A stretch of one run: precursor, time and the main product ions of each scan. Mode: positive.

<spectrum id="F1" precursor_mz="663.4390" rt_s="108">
<mz>367.1061 495.2033 551.2405 552.2610 607.3326 608.2753 609.3022 643.9343 654.3520</mz>
<intensity>12 13 64 24 100 33 5 7 5</intensity>
</spectrum>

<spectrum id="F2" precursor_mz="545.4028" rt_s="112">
<mz>386.9596 387.9224 390.0359 416.9521 417.9440 419.0081 496.0482 514.0164 516.0589</mz>
<intensity>7 11 7 100 40 6 9 19 6</intensity>
</spectrum>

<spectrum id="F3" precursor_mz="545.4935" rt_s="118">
<mz>386.9251 387.9724 389.9124 416.9553 417.9724 418.9940 486.0307 496.0102 508.0341 513.9816 516.0792 527.9854</mz>
<intensity>5 5 4 100 47 12 11 9 6 13 7 4</intensity>
</spectrum>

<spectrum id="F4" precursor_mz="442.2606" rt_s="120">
<mz>310.1992 337.9852 349.9818 379.9696 380.9380 381.9831 382.9912 384.9644 386.9683 393.9504 394.9702 403.9745 406.9396 410.9481 411.9759 412.9854 414.1086 423.0078 423.9852 424.9410</mz>
<intensity>6 7 10 21 4 32 13 20 4 13 12 5 7 7 100 32 5 4 22 6</intensity>
</spectrum>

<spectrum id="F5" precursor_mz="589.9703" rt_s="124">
<mz>430.9299 432.0040 432.9596 434.0596 443.9869 460.0624 461.0060 461.9666 462.9888 529.9580 532.0914 540.0871 558.0391 559.0593 560.0637</mz>
<intensity>5 9 7 4 5 6 100 39 12 9 5 12 28 9 10</intensity>
</spectrum>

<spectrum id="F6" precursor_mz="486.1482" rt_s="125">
<mz>326.9437 354.0279 356.9433 357.9948 370.0124 380.1158 381.9238 382.9408 393.9716 395.0232 395.9791 397.0130 397.9914 411.9699 412.9769 414.0240 421.0391 423.0893 424.9305 426.0999 437.9648 439.0407 441.0215 447.9846 449.0590 449.9857 451.0132 453.3768 454.1277 455.0158 456.0960 457.0688 466.9698 467.9617 468.9691 469.9270</mz>
<intensity>6 14 15 11 11 6 14 12 7 23 21 7 45 100 18 7 6 9 6 6 6 8 9 15 16 18 12 7 13 8 19 10 15 76 50 9</intensity>
</spectrum>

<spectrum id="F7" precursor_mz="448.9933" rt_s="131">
<mz>274.9744 292.9723 310.9807 357.0052 358.0494 358.9933 359.9667 375.0054 376.9683 385.9903 387.0039 403.9612 404.9870 413.0752 413.9765 417.0038 421.9995 430.0348 431.0388 432.0497</mz>
<intensity>8 6 7 25 7 5 5 4 5 100 22 61 14 8 5 7 5 6 48 15</intensity>
</spectrum>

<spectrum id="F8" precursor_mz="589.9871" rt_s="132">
<mz>386.9474 432.0159 432.9667 442.9700 443.9760 460.9905 461.9353 462.9843 529.9921 540.0458 558.0311 559.0605 560.1439 572.1750</mz>
<intensity>5 8 5 4 6 100 44 9 9 9 23 8 8 5</intensity>
</spectrum>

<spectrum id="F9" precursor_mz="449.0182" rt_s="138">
<mz>267.0485 274.9227 292.8943 310.9214 314.8077 341.9489 357.0020 357.9791 358.9916 359.8938 373.2292 373.9693 374.9196 376.9999 384.0348 385.0055 385.9902 386.9522 387.9043 404.0275 405.0024 406.0527 406.9759 412.9709 413.9816 415.0526 416.9816 420.1767 422.0758 422.8445 423.1212 428.9908 429.2605 429.9293 431.0146 431.9679</mz>
<intensity>7 9 10 7 7 9 52 12 9 8 6 7 7 7 7 7 100 32 7 98 25 9 7 14 18 8 19 6 43 7 13 6 6 10 74 12</intensity>
</spectrum>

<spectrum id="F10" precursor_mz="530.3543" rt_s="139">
<mz>319.9774 335.2205 367.0195 367.9272 369.0473 381.8727 421.0237 424.0534 438.0154 439.0259 441.9594 442.9863 443.9672 449.8500 455.9769 457.0734 458.9752 467.2086 468.0257 468.8315 469.0912 470.2482 471.2128 472.1514 482.9997 483.9618 485.0985 486.9890 493.9885 505.5370 510.8615 512.0250 512.9308 514.0195 515.4747 522.3602</mz>
<intensity>28 10 14 9 8 21 11 12 31 20 100 32 13 10 70 10 9 13 13 9 13 10 12 12 14 9 14 21 13 11 15 79 45 17 10 10</intensity>
</spectrum>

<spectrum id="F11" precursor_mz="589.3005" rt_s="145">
<mz>386.8994 429.8954 432.0342 442.9884 443.9332 457.9640 460.9761 461.9857 462.9830 539.9962 547.1465 552.0200 557.9784 560.0987 570.0329 571.0787 571.9830 573.0674</mz>
<intensity>7 6 10 5 4 5 100 45 7 6 5 4 18 15 5 8 7 5</intensity>
</spectrum>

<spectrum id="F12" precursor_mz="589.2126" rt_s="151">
<mz>323.0005 385.9693 386.9086 430.0448 432.0003 433.0411 434.0306 444.0423 461.0072 461.9844 462.9658 470.1592 476.0341 486.9191 489.7719 528.0299 530.0328 540.0581 541.9003 545.0121 552.0959 553.0710 554.0859 558.0547 560.1849 565.4031 570.0520 571.0424 572.0723 573.1106</mz>
<intensity>7 4 4 5 11 12 5 5 100 40 7 5 4 5 4 5 6 12 6 5 14 10 12 19 5 4 16 16 10 12</intensity>
</spectrum>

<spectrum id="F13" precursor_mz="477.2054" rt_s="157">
<mz>320.0568 322.0014 351.9914 391.0044 416.0733 418.0918 419.2698 425.1268 428.9891 430.1329 432.0479 440.0634 441.1374 442.0868 443.0605 446.0735 458.0853 459.0634 460.0278 461.0452</mz>
<intensity>5 4 4 5 5 5 5 5 7 9 7 52 20 9 5 7 100 75 36 24</intensity>
</spectrum>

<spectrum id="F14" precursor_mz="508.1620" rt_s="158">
<mz>298.9544 321.0873 347.9236 348.9818 349.9388 350.9905 376.2224 379.0313 379.9771 380.9675 386.0963 448.0972 448.9291 463.0752 465.1478 472.0954 476.1189 477.0899 487.6774 489.1595 489.9936 491.1986 491.9282 492.1492 499.8645</mz>
<intensity>6 5 11 5 9 6 4 100 51 15 6 15 6 6 5 4 28 7 4 27 15 91 7 20 10</intensity>
</spectrum>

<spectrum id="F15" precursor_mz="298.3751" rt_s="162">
<mz>180.0488 181.0336 182.0681 279.0595 280.0484 281.0995</mz>
<intensity>45 5 6 5 100 16</intensity>
</spectrum>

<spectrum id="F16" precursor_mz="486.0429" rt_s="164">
<mz>238.8273 288.0114 313.0008 325.9579 328.0417 328.9697 354.0302 354.9384 355.9260 357.0186 358.0073 359.0014 386.0352 413.0628 422.0725 423.1294 425.1362 427.9445 436.0724 439.1229 440.1714 441.0660 441.9832 442.9875 444.1053 450.0354 450.9885 454.0721 455.0763 456.0776 457.1108 458.1069 459.0583 467.0929 467.9933 469.0070</mz>
<intensity>10 13 13 25 23 13 69 17 18 66 33 20 14 11 10 13 13 9 15 11 19 17 100 26 23 34 13 96 54 35 38 37 20 36 48 42</intensity>
</spectrum>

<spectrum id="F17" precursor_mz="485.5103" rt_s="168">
<mz>258.8264 262.1201 283.0298 298.9402 312.8519 325.9877 326.9877 328.0182 337.9847 353.9891 355.0747 356.0483 356.9902 358.0027 377.0156 394.0383 410.1206 410.9947 421.0353 438.1779 439.1149 440.0465 442.0281 443.0557 449.9705 454.0518 455.1539 456.1027 457.1436 458.1091 459.0063 466.1190 467.0901 467.9997 469.0457 475.3483</mz>
<intensity>16 11 12 16 11 36 12 23 13 63 13 11 55 31 13 9 10 9 10 13 13 22 47 17 14 100 35 68 33 25 17 45 37 16 44 13</intensity>
</spectrum>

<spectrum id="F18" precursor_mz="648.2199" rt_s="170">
<mz>281.8640 304.0131 319.9722 333.9259 334.9600 344.9213 361.8905 362.8669 365.1023 381.9409 386.9989 391.9361 392.9409 393.9161 441.2932 467.5580 471.0411 472.0531 488.7582 518.8852 521.0285 523.5842 557.1215 586.2608 601.1002 601.8856 611.8893 617.0352 620.8979 628.7488 629.0268 629.3575 630.0858 630.9193 632.1172 638.2739</mz>
<intensity>10 12 9 12 8 11 13 7 9 7 8 100 25 7 15 8 21 9 10 9 9 8 10 7 9 21 12 15 11 9 10 10 7 17 8 7</intensity>
</spectrum>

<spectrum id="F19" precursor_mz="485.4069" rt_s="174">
<mz>173.8848 235.0353 236.9869 284.0542 288.0862 312.9104 323.0198 323.9336 325.9428 327.9504 353.9941 357.0095 358.0394 358.9982 423.9407 426.7157 436.0832 438.0452 439.1033 440.0625 441.9258 450.0134 454.0844 455.1049 456.1774 457.0161 457.2264 458.0087 459.1603 463.2284 465.8666 466.0752 467.1105 468.0835 468.8325 469.1653</mz>
<intensity>12 17 17 13 14 19 11 11 29 31 65 58 33 24 19 12 31 33 53 29 17 19 76 25 100 52 19 20 12 12 14 19 58 16 13 12</intensity>
</spectrum>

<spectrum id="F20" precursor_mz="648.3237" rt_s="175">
<mz>330.9558 332.9796 333.9153 334.9382 361.8306 362.9375 364.9654 382.0024 391.9381 392.9822 441.1190 442.2151 520.7180 521.0684 527.2185 567.8196 585.0844 586.2136 587.1896 588.0945 601.0634 601.9648 602.1901 603.0478 610.9967 612.0472 617.1319 623.8067 624.8843 628.7047 629.2657 629.8040 630.1223 630.7361 632.2175 638.9626</mz>
<intensity>9 10 12 13 13 15 10 11 100 34 12 14 10 21 9 9 17 10 9 11 20 16 10 14 11 11 8 8 8 10 16 8 16 10 33 9</intensity>
</spectrum>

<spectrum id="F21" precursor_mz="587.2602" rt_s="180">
<mz>213.1016 289.0944 290.1038 291.1217 458.1051 458.9817 460.9784 507.0742 517.0271 520.1072 521.0283 522.0986 523.0972 524.1553 532.0723 533.0911 534.1017 535.1033 538.1473 550.1416 551.0878 552.0784 553.0854 567.0671 568.1000 569.1002 570.0743 571.1288</mz>
<intensity>5 53 11 5 5 15 5 5 6 24 5 8 6 5 28 18 9 16 4 44 46 41 38 4 100 69 62 15</intensity>
</spectrum>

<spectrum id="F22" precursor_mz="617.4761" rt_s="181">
<mz>290.0821 320.0642 321.1416 349.9759 437.0090 438.0114 439.0235 440.0395 457.9582 471.0968 490.9966 518.0984 537.1405 549.0840 550.0535 553.1558 555.2374 556.0295 564.0988 567.1227 568.0853 569.0072 570.0387 571.1278 573.1621 581.0690 581.9635 583.0813 585.9907 597.8443 598.0987 598.5812 599.1068 600.1146 601.0983 606.9528</mz>
<intensity>4 28 6 5 6 9 23 27 8 5 8 5 6 11 5 5 6 7 5 5 18 7 7 28 6 16 9 5 7 6 7 5 100 68 26 6</intensity>
</spectrum>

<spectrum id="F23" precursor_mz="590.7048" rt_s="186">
<mz>233.1105 291.1205 292.1468 293.2204 304.0453 305.0292 320.0819 321.1349 322.0268 338.0380 340.0698 369.0476 507.1670 508.1381 518.1102 524.1909 525.1074 535.1390 536.1593 537.1334 538.1179 543.1180 553.0870 554.1241 555.1333 556.1225 561.1310 571.1183 572.1377 573.1199 574.1439</mz>
<intensity>5 24 26 4 15 7 6 5 6 8 4 5 5 4 7 9 5 4 33 21 4 9 18 100 47 18 9 15 61 41 15</intensity>
</spectrum>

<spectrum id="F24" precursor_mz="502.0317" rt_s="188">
<mz>148.0592 237.0009 338.1446 370.0439 423.1382 436.1152 441.0550 454.0406 455.1074 456.1486 458.0354 459.0533 466.1023 467.0860 472.0790 473.1347 482.0630 483.1342 484.0700 485.0185</mz>
<intensity>4 12 5 7 4 9 6 7 8 5 33 8 16 14 5 5 7 10 100 38</intensity>
</spectrum>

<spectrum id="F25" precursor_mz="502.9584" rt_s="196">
<mz>148.0215 192.0623 237.0411 261.0195 296.9498 353.1000 411.0919 455.1477 458.0453 459.0254 460.0332 473.1792 483.0121 484.0180</mz>
<intensity>4 5 25 5 6 7 4 11 100 32 8 8 7 6</intensity>
</spectrum>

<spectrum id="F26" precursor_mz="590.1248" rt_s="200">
<mz>233.1712 291.1450 304.0203 305.1358 306.1351 320.0981 321.0154 322.0723 470.1062 518.1282 524.1689 525.1620 536.0902 537.0706 553.1558 554.1127 555.1273 571.1003 572.1274 573.1259</mz>
<intensity>10 10 10 8 9 11 4 8 5 6 9 9 35 17 5 100 35 6 46 15</intensity>
</spectrum>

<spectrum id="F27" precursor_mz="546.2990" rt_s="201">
<mz>397.0300 418.0995 419.0833 436.0768 436.9122 454.0703 466.0800 467.0781 472.2110 483.1088 484.0499 485.0535 500.0396 511.0670 517.0592 518.1306 527.1450 528.0604 529.0796 530.0015</mz>
<intensity>9 7 6 21 6 14 63 21 6 5 100 24 4 6 8 4 9 33 25 6</intensity>
</spectrum>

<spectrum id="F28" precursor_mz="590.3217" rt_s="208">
<mz>288.0680 291.0970 292.0511 293.1066 305.1172 320.0837 321.0812 322.0651 323.0902 324.0751 494.1709 498.0982 517.0845 524.1266 525.9739 527.1702 529.1097 535.0701 536.0856 537.0811 541.0565 542.2709 543.0333 544.2605 544.9603 553.1233 554.0813 555.0916 556.1807 559.2324 560.0281 570.4042 571.1223 572.1113 573.0791 574.2106</mz>
<intensity>6 11 10 7 9 7 14 7 11 9 8 7 8 15 7 6 6 30 31 20 6 9 10 7 7 100 80 39 10 11 6 8 83 81 43 19</intensity>
</spectrum>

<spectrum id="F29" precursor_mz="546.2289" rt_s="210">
<mz>249.1122 282.0736 320.1722 336.0345 340.1485 390.0508 397.0752 404.4227 421.1010 422.0749 436.0762 438.9999 471.0780 472.1504 473.2231 482.0161 482.9809 484.4303 485.0576 490.9439 496.9762 499.0998 500.1302 500.9170 501.9935 509.0958 509.9767 511.0404 517.0518 518.2298 519.1597 527.1005 528.0802 528.2723 529.1324 530.1582</mz>
<intensity>12 31 12 11 11 15 18 12 18 11 11 12 17 28 22 20 24 12 15 12 12 13 21 17 30 33 19 51 11 48 11 100 90 12 88 34</intensity>
</spectrum>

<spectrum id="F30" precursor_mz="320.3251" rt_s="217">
<mz>122.0823 212.1409 222.1046 223.1443 228.1990 230.1413 240.1051 241.0916 256.1123 258.0946 266.1164 274.1174 284.0878 290.1176 292.0811 302.0877 303.0678</mz>
<intensity>4 7 17 5 5 6 24 6 13 10 4 8 16 13 5 100 19</intensity>
</spectrum>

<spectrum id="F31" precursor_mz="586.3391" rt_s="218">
<mz>289.1208 290.0798 305.0770 320.1074 321.1090 456.9867 458.0327 459.0050 484.1667 510.0107 510.9448 523.0718 523.6619 524.0665 525.9977 532.0214 538.0894 539.0250 540.1403 541.0542 541.9657 544.0425 549.0126 550.0366 550.4475 551.0219 552.1471 555.0016 556.1045 557.0024 558.0187 567.1626 568.0676 568.4874 569.0704 570.0493</mz>
<intensity>35 14 11 64 13 79 50 14 9 13 10 10 10 19 11 17 14 20 20 15 16 13 17 44 9 22 34 14 20 12 9 58 100 15 50 42</intensity>
</spectrum>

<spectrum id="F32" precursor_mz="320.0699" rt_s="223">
<mz>108.0841 144.1025 162.0030 162.9281 165.0302 177.9279 181.0422 200.1155 218.8868 221.0113 231.0660 240.0745 250.9871 259.1159 266.9932 271.9640 272.1545 274.0575 276.1430 282.1554 283.9723 290.0809 291.0593 291.8031 293.0680 300.0911 301.0338 302.1069 303.0632</mz>
<intensity>5 7 13 4 16 4 21 10 7 5 9 22 10 15 6 5 8 16 9 7 13 100 10 6 4 7 8 90 8</intensity>
</spectrum>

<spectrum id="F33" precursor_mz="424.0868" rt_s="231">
<mz>142.0853 282.1171 344.1347 362.1421 363.1396 376.1887 388.1915 389.1950 404.1707 405.1718 406.1661 407.1541</mz>
<intensity>7 11 6 19 6 9 31 8 23 10 100 25</intensity>
</spectrum>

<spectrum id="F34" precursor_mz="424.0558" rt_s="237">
<mz>203.1183 376.1893 388.2016 404.2045 405.1676 406.1616 407.1566</mz>
<intensity>5 4 5 20 6 100 17</intensity>
</spectrum>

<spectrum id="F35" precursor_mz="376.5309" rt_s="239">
<mz>110.1088 111.0507 157.1456 159.1599 161.1438 175.0882 185.1554 192.9734 201.0582 203.1307 204.1367 231.1693 252.0356 286.1188 298.1151 299.0348 332.0478 341.1324 348.8766 357.0842 358.1147 359.1272 360.0988 365.9599</mz>
<intensity>100 5 4 6 5 5 11 6 7 13 6 7 8 5 10 12 5 10 5 8 42 23 9 6</intensity>
</spectrum>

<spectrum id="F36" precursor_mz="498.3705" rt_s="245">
<mz>392.0406 410.0427 418.0766 419.0364 426.0020 436.0463 437.0153 438.0211 439.0224 454.0374 455.0455 462.0383 463.0415 464.0434 478.9441 480.0298 481.0001 481.9662</mz>
<intensity>5 9 8 4 6 26 8 6 5 24 9 39 18 4 5 100 43 9</intensity>
</spectrum>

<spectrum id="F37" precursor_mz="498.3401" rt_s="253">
<mz>213.1481 231.1096 249.0909 410.0433 418.0411 423.9927 425.1392 426.0430 434.1472 435.1072 436.0468 437.0766 438.0583 443.2138 452.1046 453.0936 454.0673 455.0891 461.2469 462.0524 463.0578 478.0916 479.1744 480.0597 481.0229 482.0195</mz>
<intensity>6 11 7 7 9 5 4 6 6 4 22 8 6 6 5 4 20 8 11 29 15 7 33 100 45 13</intensity>
</spectrum>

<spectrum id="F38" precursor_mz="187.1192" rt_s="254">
<mz>125.1110 128.9335 131.1419 138.8287 141.9281 143.0839 143.9846 145.0894 146.9588 153.0342 157.8067 158.9001 171.1462</mz>
<intensity>11 8 8 4 12 100 9 13 17 25 6 11 17</intensity>
</spectrum>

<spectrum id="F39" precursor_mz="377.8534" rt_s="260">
<mz>110.1034 171.9769 207.9873 217.0280 217.9909 234.9634 278.0087 290.0616 322.0725 332.1135 334.0875 335.1227 350.0843 359.0615</mz>
<intensity>6 5 5 7 5 6 4 6 5 7 100 26 12 6</intensity>
</spectrum>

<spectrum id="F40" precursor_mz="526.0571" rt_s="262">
<mz>262.0134 421.0993 466.0874 479.0168 480.0705 489.2155 506.1580 507.1849 508.1884 509.1744 510.0587</mz>
<intensity>4 10 5 5 5 8 7 100 37 19 10</intensity>
</spectrum>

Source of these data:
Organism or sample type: Fungi
Instrument: amaZon X
Preparation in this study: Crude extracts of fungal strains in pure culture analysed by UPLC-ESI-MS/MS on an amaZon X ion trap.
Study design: Crude extracts of many fungal strains isolated from plant root endosphere were profiled by UPLC-ESI-MS/MS for chemotaxonomy. Each run is a different strain in pure culture.
Material: crude extract of pure fungal culture
Method: UPLC-ESI-MS/MS, amaZon X
Setting: root endosphere isolate
Study: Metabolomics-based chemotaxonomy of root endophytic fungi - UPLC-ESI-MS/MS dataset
